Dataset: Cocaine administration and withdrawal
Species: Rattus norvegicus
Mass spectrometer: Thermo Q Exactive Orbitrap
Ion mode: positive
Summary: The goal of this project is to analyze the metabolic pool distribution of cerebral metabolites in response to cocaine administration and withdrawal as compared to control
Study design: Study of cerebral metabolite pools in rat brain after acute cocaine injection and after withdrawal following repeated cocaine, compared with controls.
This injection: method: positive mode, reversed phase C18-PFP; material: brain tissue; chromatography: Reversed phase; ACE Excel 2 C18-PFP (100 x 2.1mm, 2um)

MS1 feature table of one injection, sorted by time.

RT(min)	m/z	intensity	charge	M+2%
4.64	533.2	8.3e4	1	21
4.64	546.6	6.2e4	1	-
4.64	679.0	4.1e4	-	-
4.64	540.0	3.8e4	-	-
4.65	550.2	1.2e5	-	-
4.65	552.2	6.8e4	1	-
4.65	548.6	5.3e4	-	-
4.65	685.7	4.0e4	1	-
4.65	561.0	7.5e4	1	-
4.65	555.5	7.2e4	1	-
4.65	694.1	6.5e4	-	-
4.65	564.6	5.2e4	-	-
4.65	545.3	4.9e4	-	-
4.65	695.3	4.9e4	-	-
4.65	557.7	4.7e4	-	-
4.65	681.2	4.3e4	-	-
4.66	557.3	7.5e4	1	-
4.66	705.2	7.4e4	1	-
4.66	554.0	7.1e4	-	-
4.66	564.1	6.5e4	-	-
4.66	322.0	4.3e4	-	-
4.66	89.3	3.1e4	-	-
4.66	703.0	3.0e4	-	-
4.67	716.1	6.9e4	-	-
4.67	562.9	6.1e4	-	-
4.67	573.1	5.7e4	-	-
4.67	571.2	4.1e4	-	-
4.67	707.4	4.1e4	-	-
4.67	565.2	3.9e4	-	-
4.67	711.8	3.5e4	-	-
4.67	578.5	7.2e4	1	-
4.67	571.7	6.7e4	-	-
4.67	575.4	4.8e4	-	-
4.67	574.2	4.5e4	-	-
4.67	435.3	3.2e4	-	-
4.68	586.4	1.4e5	-	-
4.68	590.8	9.4e4	-	-
4.68	587.4	8.9e4	1	-
4.68	584.0	6.4e4	-	-
4.68	727.4	6.0e4	1	-
4.68	491.4	3.6e4	-	-
4.68	726.9	3.4e4	-	-
4.69	595.2	1.0e5	1	-
4.69	589.3	7.1e4	-	-
4.69	738.2	5.7e4	-	-
4.69	583.6	4.4e4	-	-
4.69	495.5	4.4e4	-	-
4.69	733.8	3.6e4	-	-
4.69	740.5	3.4e4	-	-
4.69	506.9	3.4e4	-	-
4.69	492.3	3.1e4	-	-
4.70	604.0	1.3e5	-	-
4.70	604.7	1.0e5	1	-
4.70	749.2	7.8e4	-	-
4.70	598.1	7.0e4	-	-
4.70	255.4	6.9e4	-	-
4.70	599.8	6.8e4	1	-
4.70	506.2	6.0e4	-	-
4.70	597.1	5.0e4	-	-
4.70	498.4	4.7e4	-	-
4.70	508.2	3.8e4	-	-
4.70	500.3	3.6e4	-	-
4.70	496.3	3.1e4	-	-
4.70	499.3	3.0e4	-	-
4.70	613.8	1.1e5	-	-
4.70	608.4	1.0e5	-	-
4.70	601.6	6.4e4	-	-
4.70	760.2	6.2e4	-	-
4.70	261.1	6.2e4	-	-
4.70	270.2	5.3e4	-	-
4.70	514.7	4.9e4	-	-
4.70	507.3	4.1e4	-	-
4.70	516.4	3.3e4	-	-
4.71	617.2	1.0e5	-	-
4.71	242.3	9.7e4	-	-
4.71	521.1	8.0e4	-	-
4.71	521.9	7.8e4	1	-
4.71	606.8	6.2e4	-	-
4.71	188.1	6.1e4	-	-
4.71	513.0	5.6e4	-	-
4.71	771.2	5.5e4	-	-
4.71	619.2	5.2e4	-	-
4.71	517.5	5.1e4	-	-
4.71	510.1	4.0e4	-	-
4.71	518.2	3.3e4	-	-
4.71	510.9	3.2e4	-	-
4.71	511.9	3.0e4	-	-
4.71	622.6	1.1e5	1	-
4.71	520.4	9.8e4	-	-
4.71	527.4	9.0e4	-	-
4.71	528.4	8.9e4	-	-
4.71	615.7	8.1e4	-	-
4.71	782.3	6.2e4	1	-
4.71	524.9	5.9e4	-	-
4.71	610.4	5.3e4	-	-
4.71	519.1	5.0e4	-	-
4.71	270.9	4.3e4	-	-
4.71	243.2	3.7e4	-	-
4.71	773.6	3.0e4	-	-
4.72	534.9	1.1e5	-	-
4.72	627.9	7.0e4	-	-
4.72	260.1	6.8e4	-	-
4.72	793.2	6.7e4	1	-
4.72	529.4	6.3e4	1	-
4.72	634.9	5.8e4	-	-
4.72	635.4	5.1e4	-	-
4.72	617.5	3.4e4	-	-
4.72	526.4	3.1e4	-	-
4.73	639.0	1.2e5	1	20
4.73	631.3	1.1e5	1	-
4.73	535.9	8.6e4	1	-
4.73	244.2	8.5e4	-	-
4.73	544.3	6.7e4	-	-
4.73	633.1	6.1e4	-	-
4.73	547.1	4.3e4	-	-
4.73	540.2	4.2e4	1	-
4.73	537.5	4.0e4	-	-
4.73	645.6	3.9e4	-	-
4.73	549.6	1.3e5	-	-
4.73	656.1	1.2e5	-	-
4.73	543.2	1.1e5	-	-
4.73	550.6	1.0e5	1	-
4.73	649.0	8.1e4	-	-
4.73	636.7	6.9e4	-	-
4.73	652.6	6.3e4	-	-
4.73	539.4	6.1e4	-	-
4.73	540.6	5.8e4	-	-
4.73	658.0	5.4e4	-	-
4.73	643.6	5.2e4	1	-
4.73	642.1	4.9e4	-	-
4.73	268.3	4.5e4	-	-
4.73	548.4	4.5e4	-	-
4.73	533.5	4.0e4	-	-
4.73	544.9	3.3e4	-	-
4.74	556.9	1.2e5	-	-
4.74	665.6	9.1e4	-	-
4.74	204.2	8.0e4	-	-
4.74	673.9	8.0e4	1	-
4.74	95.5	7.1e4	-	-
4.74	558.4	5.8e4	1	-
4.74	655.4	5.7e4	-	-
4.74	395.3	5.2e4	-	-
4.74	272.1	5.0e4	-	-
4.74	401.4	4.3e4	-	-
4.74	654.3	4.1e4	-	-
4.74	553.1	3.9e4	-	-
4.74	669.8	3.9e4	1	-
4.74	660.9	3.7e4	-	-
4.74	650.8	3.5e4	-	-
4.74	541.4	3.3e4	-	-
4.74	659.6	3.3e4	-	-
4.74	532.6	3.2e4	-	-
4.75	564.5	1.2e5	-	-
4.75	565.4	1.2e5	1	-
4.75	379.2	6.7e4	1	17
4.75	579.4	6.2e4	-	-
4.75	664.8	5.6e4	-	-
4.75	561.4	4.4e4	-	-
4.75	552.6	3.7e4	-	-
4.75	674.5	3.4e4	-	-
4.75	668.5	3.3e4	-	-
4.75	563.4	3.0e4	-	-
4.76	571.8	9.1e4	-	-
4.76	572.5	6.5e4	1	-
4.76	684.2	5.5e4	-	-
4.76	426.2	5.1e4	1	-
4.76	691.1	4.3e4	-	-
4.76	228.2	1.4e5	-	-
4.76	204.9	1.1e5	-	-
4.76	578.9	9.1e4	1	-
4.76	587.8	4.0e4	-	-
4.76	576.6	3.9e4	-	-
4.76	568.9	3.7e4	-	-
4.77	593.7	6.9e4	-	-
4.77	587.2	6.8e4	-	-
4.77	175.0	6.0e4	-	-
4.77	586.1	5.5e4	-	-
4.77	580.5	3.7e4	1	-
4.78	338.1	6.1e4	-	-
4.78	358.2	3.3e4	-	-
4.80	206.8	9.3e4	-	-
4.80	409.2	5.5e4	-	-
4.83	186.9	1.0e5	-	-
4.83	242.1	6.4e4	-	-
4.85	219.1	4.5e4	-	-
4.85	850.0	3.9e4	-	-
4.85	935.0	6.7e4	-	-
4.85	284.1	5.3e4	-	-
4.85	214.2	3.5e4	-	-
4.86	218.1	4.8e4	-	-
4.86	556.5	3.0e4	-	-
4.87	288.3	7.0e4	-	-
4.87	172.3	5.6e4	-	-
4.87	395.2	3.7e4	-	-
4.87	176.1	3.5e4	-	-
4.87	570.5	3.0e4	-	-
4.88	93.1	8.7e4	-	-
4.88	206.1	4.6e4	-	-
4.88	505.4	4.0e4	-	-
4.89	230.1	4.9e4	-	-
4.89	89.4	3.6e4	-	-
4.90	183.1	7.7e4	-	-
4.90	326.9	6.7e4	-	-
4.90	345.8	6.0e4	-	-
4.90	329.0	5.9e4	-	-
4.90	273.0	4.6e4	-	-
4.90	310.3	4.0e4	-	-
4.90	348.1	3.7e4	-	-
4.91	293.9	7.3e4	-	-
4.91	265.0	4.7e4	-	-
4.91	376.9	4.7e4	-	-
4.91	405.3	4.4e4	-	-
4.91	382.8	4.4e4	-	-
4.91	275.1	3.3e4	-	-
4.91	349.2	3.0e4	-	-
4.92	253.1	9.5e4	-	-
4.92	278.9	7.8e4	-	-
4.92	263.0	7.4e4	-	-
4.92	270.1	8.7e4	-	-
4.92	415.2	5.1e4	-	-
4.93	244.1	7.5e4	-	-
4.94	506.1	3.9e4	1	-
4.94	318.2	3.3e4	-	-
4.95	500.3	3.4e4	-	-
4.95	505.6	5.7e4	1	-
4.97	201.0	9.3e4	-	-
4.97	238.1	3.1e4	-	-
4.97	95.3	3.0e4	-	-
4.97	451.2	7.6e4	1	-
4.97	473.4	5.7e4	1	-
4.98	498.1	1.1e5	1	-
4.98	467.5	1.1e5	-	-
4.98	248.0	7.1e4	-	-
4.98	343.2	6.4e4	-	-
4.98	231.2	5.7e4	-	-
4.98	274.3	5.5e4	-	-
4.98	338.2	4.4e4	-	-
4.98	350.2	3.9e4	-	-
4.98	394.1	3.7e4	-	-
4.98	466.0	3.3e4	-	-
4.99	250.1	5.7e4	-	-
4.99	316.2	3.3e4	-	-
4.99	113.2	3.0e4	-	-
5.00	304.1	4.6e4	-	-
5.00	430.3	3.2e4	-	-
5.00	303.2	3.2e4	-	-
5.01	232.1	1.1e5	-	-
5.01	263.9	9.6e4	-	-
5.01	215.2	8.5e4	-	-
5.01	269.2	6.9e4	-	-
5.02	326.4	1.0e5	-	-
5.02	221.2	4.5e4	-	-
5.02	299.3	1.1e5	-	-
5.02	258.1	1.0e5	-	-
5.02	254.1	8.1e4	-	-
5.02	288.1	7.3e4	-	-
5.02	241.2	5.0e4	-	-
5.02	237.2	4.6e4	-	-
5.02	286.1	4.2e4	-	-
5.02	293.2	4.0e4	-	-
5.02	315.1	3.3e4	-	-
5.03	294.1	8.2e4	-	-
5.04	272.2	4.0e4	-	-
5.04	271.2	1.2e5	-	-
5.04	248.1	7.7e4	-	-
5.04	295.2	6.5e4	-	-
5.04	95.7	5.5e4	-	-
5.04	598.3	5.3e4	-	-
5.04	398.3	3.7e4	-	-
5.04	447.9	3.4e4	-	-
5.04	366.5	3.2e4	-	-
5.05	239.3	1.1e5	-	-
5.05	302.2	5.0e4	-	-
5.05	558.4	4.3e4	-	-
5.05	388.4	3.5e4	-	-
5.06	216.3	7.8e4	-	-
5.06	389.3	6.9e4	-	-
5.06	233.2	5.5e4	-	-
5.06	391.2	4.9e4	-	-
5.06	357.3	4.0e4	-	-
5.06	563.5	4.0e4	-	-
5.06	397.2	3.2e4	-	-
5.07	339.3	9.3e4	-	-
5.07	194.5	4.9e4	-	-
5.07	373.2	3.5e4	-	-
5.07	402.3	3.4e4	-	-
5.07	196.8	1.4e5	-	-
5.07	525.2	4.7e4	1	-
5.08	284.1	1.2e5	-	-
5.08	368.4	6.3e4	-	-
5.08	285.1	5.1e4	-	-
5.08	519.0	4.0e4	-	-
5.08	554.1	3.7e4	-	-
5.08	369.3	3.0e4	-	-
5.09	267.2	1.4e5	-	-
5.09	400.5	1.3e5	1	-
5.09	261.3	1.0e5	-	-
5.09	519.9	7.9e4	1	-
5.09	454.1	6.4e4	-	-
5.09	326.2	4.4e4	-	-
5.09	254.2	4.1e4	-	-
5.09	459.3	4.0e4	-	-
5.09	455.1	3.7e4	-	-
5.09	570.2	1.2e5	1	-
5.09	268.3	5.6e4	-	-
5.09	523.2	4.9e4	-	-
5.09	545.6	4.9e4	-	-
5.09	503.1	4.0e4	-	-
5.09	305.3	4.0e4	-	-
5.09	191.2	3.7e4	-	-
5.10	296.1	3.6e4	-	-
5.10	427.4	3.4e4	-	-
5.10	425.5	3.0e4	-	-
5.11	179.3	7.0e4	-	-
5.11	417.2	3.2e4	-	-
5.11	430.5	3.2e4	-	-
5.11	418.3	3.0e4	-	-
5.12	251.2	1.1e5	1	-
5.12	329.3	5.7e4	-	-
5.12	276.1	4.7e4	-	-
5.12	510.4	4.5e4	-	-
5.12	292.2	3.5e4	-	-
5.12	244.1	1.1e5	-	-
5.12	351.2	4.1e4	-	-
5.12	621.6	4.0e4	-	-
5.12	250.4	3.3e4	-	-
5.13	243.0	1.4e5	-	-
5.13	225.1	1.2e5	-	-
5.13	265.2	9.2e4	1	-
5.13	259.3	6.9e4	-	-
5.13	336.6	6.0e4	-	-
5.13	281.2	4.5e4	-	-
5.13	328.3	4.1e4	-	-
5.14	236.2	8.1e4	-	-
5.14	383.0	7.6e4	-	-
5.14	344.0	5.2e4	-	-
5.14	327.3	5.1e4	-	-
5.14	423.1	5.1e4	-	-
5.14	345.1	4.8e4	-	-
5.14	621.2	3.2e4	-	-
5.14	647.2	1.3e5	1	-
5.14	646.2	6.2e4	-	-
5.14	428.3	5.8e4	-	-
5.14	669.2	4.4e4	1	-
5.14	589.9	3.3e4	-	-
5.15	213.2	5.7e4	-	-
5.15	598.2	4.2e4	-	-
5.15	466.0	4.0e4	-	-
5.15	322.4	4.0e4	-	-
5.15	382.3	3.3e4	-	-
5.16	466.3	5.4e4	-	-
5.16	467.4	4.0e4	-	-
5.16	574.2	3.9e4	-	-
5.16	628.2	3.7e4	1	-
5.16	371.2	3.7e4	-	-
5.16	471.2	3.1e4	-	-
5.17	297.2	1.1e5	1	-
5.17	320.1	8.8e4	-	-
5.17	277.2	6.8e4	-	-
5.17	293.9	6.4e4	-	-
5.17	296.2	6.3e4	-	-
5.17	650.2	6.0e4	1	-
5.17	482.1	3.8e4	-	-
5.17	639.3	3.6e4	-	-
5.17	321.2	3.3e4	-	-
5.17	414.3	3.2e4	-	-
5.17	387.3	3.0e4	-	-
5.18	617.4	3.8e4	-	-
5.18	249.2	7.6e4	-	-
5.18	431.4	7.4e4	-	-
5.18	343.1	6.5e4	-	-
5.18	441.1	6.3e4	-	-
5.18	533.9	5.1e4	-	-
5.18	452.2	4.0e4	-	-
5.18	432.4	3.9e4	-	-
5.18	638.3	3.7e4	-	-
5.18	525.9	3.5e4	-	-
5.18	535.0	3.4e4	-	-
5.18	275.1	3.2e4	-	-
5.18	311.3	3.2e4	-	-
5.18	647.5	3.1e4	-	-
5.18	504.2	3.0e4	-	-
5.19	611.4	4.1e4	-	-
5.19	193.2	3.4e4	-	-
5.19	506.2	3.2e4	-	-
5.19	457.3	3.1e4	-	-
5.20	533.3	4.1e4	-	-
5.21	282.5	5.4e4	-	-
5.21	314.1	1.2e5	-	-
5.21	319.3	6.3e4	-	-
5.21	365.2	4.8e4	-	-
5.22	604.0	3.1e4	-	-
5.23	262.2	8.0e4	-	-
5.23	268.1	7.8e4	-	-
5.23	245.1	5.3e4	-	-
5.23	440.3	3.9e4	-	-
5.23	278.5	6.4e4	-	-
5.23	422.1	5.9e4	-	-
5.23	463.2	4.9e4	-	-
5.23	406.2	3.8e4	-	-
